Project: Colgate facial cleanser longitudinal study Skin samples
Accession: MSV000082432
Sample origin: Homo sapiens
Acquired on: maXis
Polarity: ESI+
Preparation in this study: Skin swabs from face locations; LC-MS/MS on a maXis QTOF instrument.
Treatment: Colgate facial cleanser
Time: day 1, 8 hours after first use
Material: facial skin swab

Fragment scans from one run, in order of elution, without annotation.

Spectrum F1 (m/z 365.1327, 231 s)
| m/z | rel. int. |
|---|---|
| 99.043 | 15 |
| 127.116 | 15 |
| 163.080 | 15 |
| 167.076 | 13 |
| 191.116 | 11 |
| 228.125 | 11 |
| 272.178 | 11 |
| 302.120 | 13 |
| 309.155 | 12 |
| 309.243 | 13 |
| 321.116 | 11 |
| 337.180 | 12 |
| 345.170 | 12 |
| 346.134 | 15 |
| 348.197 | 14 |
| 363.177 | 26 |
| 363.217 | 29 |
| 365.133 | 100 |

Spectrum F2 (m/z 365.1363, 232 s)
| m/z | rel. int. |
|---|---|
| 121.047 | 15 |
| 165.080 | 14 |
| 167.069 | 24 |
| 173.156 | 19 |
| 183.132 | 17 |
| 187.042 | 10 |
| 207.097 | 17 |
| 229.155 | 8 |
| 251.085 | 16 |
| 287.133 | 10 |
| 292.229 | 16 |
| 305.125 | 17 |
| 319.153 | 9 |
| 349.150 | 8 |
| 349.216 | 8 |
| 363.202 | 15 |
| 363.223 | 12 |
| 365.134 | 100 |

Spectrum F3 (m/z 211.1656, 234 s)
| m/z | rel. int. |
|---|---|
| 83.073 | 37 |
| 105.029 | 33 |
| 109.100 | 26 |
| 119.076 | 31 |
| 123.115 | 46 |
| 129.089 | 22 |
| 133.098 | 54 |
| 135.111 | 43 |
| 149.038 | 31 |
| 149.050 | 35 |
| 153.116 | 22 |
| 165.157 | 23 |
| 175.135 | 100 |
| 176.118 | 31 |
| 176.159 | 24 |
| 193.127 | 30 |
| 193.153 | 52 |
| 211.165 | 34 |

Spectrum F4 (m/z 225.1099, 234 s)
| m/z | rel. int. |
|---|---|
| 119.048 | 55 |
| 125.061 | 82 |
| 168.955 | 100 |
| 189.125 | 82 |
| 207.113 | 48 |
| 209.160 | 74 |

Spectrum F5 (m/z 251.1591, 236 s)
| m/z | rel. int. |
|---|---|
| 123.073 | 81 |
| 143.066 | 24 |
| 169.118 | 92 |
| 187.075 | 62 |
| 191.139 | 69 |
| 193.193 | 46 |
| 216.029 | 92 |
| 233.202 | 100 |
| 245.088 | 67 |

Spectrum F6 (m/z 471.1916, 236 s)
| m/z | rel. int. |
|---|---|
| 89.059 | 28 |
| 90.068 | 6 |
| 133.084 | 24 |
| 162.064 | 11 |
| 175.090 | 13 |
| 177.114 | 19 |
| 181.119 | 8 |
| 182.127 | 6 |
| 199.128 | 9 |
| 221.139 | 9 |
| 277.108 | 7 |
| 306.147 | 7 |
| 309.148 | 100 |
| 310.158 | 21 |
| 311.141 | 9 |
| 312.133 | 7 |
| 411.684 | 6 |
| 469.340 | 6 |

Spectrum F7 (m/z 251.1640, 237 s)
| m/z | rel. int. |
|---|---|
| 107.087 | 25 |
| 111.045 | 31 |
| 115.072 | 9 |
| 175.109 | 100 |
| 203.073 | 31 |
| 209.115 | 31 |
| 233.148 | 16 |

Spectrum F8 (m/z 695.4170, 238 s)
| m/z | rel. int. |
|---|---|
| 95.051 | 73 |
| 105.073 | 66 |
| 119.076 | 67 |
| 131.077 | 100 |
| 166.077 | 84 |
| 177.081 | 59 |
| 181.076 | 64 |
| 181.111 | 64 |
| 183.106 | 94 |
| 203.099 | 61 |
| 217.117 | 75 |
| 219.112 | 73 |
| 237.134 | 76 |
| 241.160 | 59 |
| 266.151 | 68 |
| 291.199 | 61 |
| 303.180 | 94 |
| 331.184 | 67 |

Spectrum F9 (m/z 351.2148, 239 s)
| m/z | rel. int. |
|---|---|
| 97.058 | 13 |
| 151.118 | 9 |
| 159.107 | 14 |
| 173.080 | 16 |
| 195.096 | 26 |
| 213.133 | 11 |
| 255.088 | 11 |
| 273.118 | 11 |
| 277.159 | 17 |
| 281.144 | 13 |
| 283.154 | 11 |
| 306.233 | 21 |
| 334.227 | 11 |
| 335.162 | 11 |
| 349.160 | 19 |
| 349.210 | 29 |
| 349.314 | 10 |
| 351.211 | 100 |

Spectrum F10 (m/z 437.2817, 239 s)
| m/z | rel. int. |
|---|---|
| 133.083 | 14 |
| 167.076 | 14 |
| 169.120 | 14 |
| 217.164 | 16 |
| 251.163 | 17 |
| 285.113 | 14 |
| 296.141 | 16 |
| 301.089 | 14 |
| 313.244 | 17 |
| 317.225 | 15 |
| 321.159 | 16 |
| 361.227 | 13 |
| 369.121 | 19 |
| 419.249 | 14 |
| 435.191 | 23 |
| 435.222 | 21 |
| 435.266 | 54 |
| 437.283 | 100 |

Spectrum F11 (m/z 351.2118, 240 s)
| m/z | rel. int. |
|---|---|
| 99.081 | 82 |
| 135.115 | 34 |
| 155.106 | 33 |
| 187.144 | 35 |
| 189.145 | 45 |
| 222.044 | 44 |
| 231.143 | 35 |
| 252.086 | 34 |
| 253.210 | 31 |
| 273.170 | 29 |
| 274.168 | 29 |
| 289.141 | 30 |
| 292.113 | 37 |
| 307.235 | 36 |
| 309.173 | 37 |
| 333.221 | 36 |
| 349.151 | 42 |
| 349.186 | 100 |

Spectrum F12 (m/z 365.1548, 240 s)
| m/z | rel. int. |
|---|---|
| 93.067 | 46 |
| 113.071 | 52 |
| 131.083 | 47 |
| 149.130 | 50 |
| 167.078 | 76 |
| 167.107 | 36 |
| 192.094 | 67 |
| 197.126 | 74 |
| 215.120 | 44 |
| 221.119 | 57 |
| 229.125 | 56 |
| 276.046 | 35 |
| 281.095 | 40 |
| 305.151 | 38 |
| 307.195 | 80 |
| 319.098 | 35 |
| 347.200 | 58 |
| 363.173 | 100 |
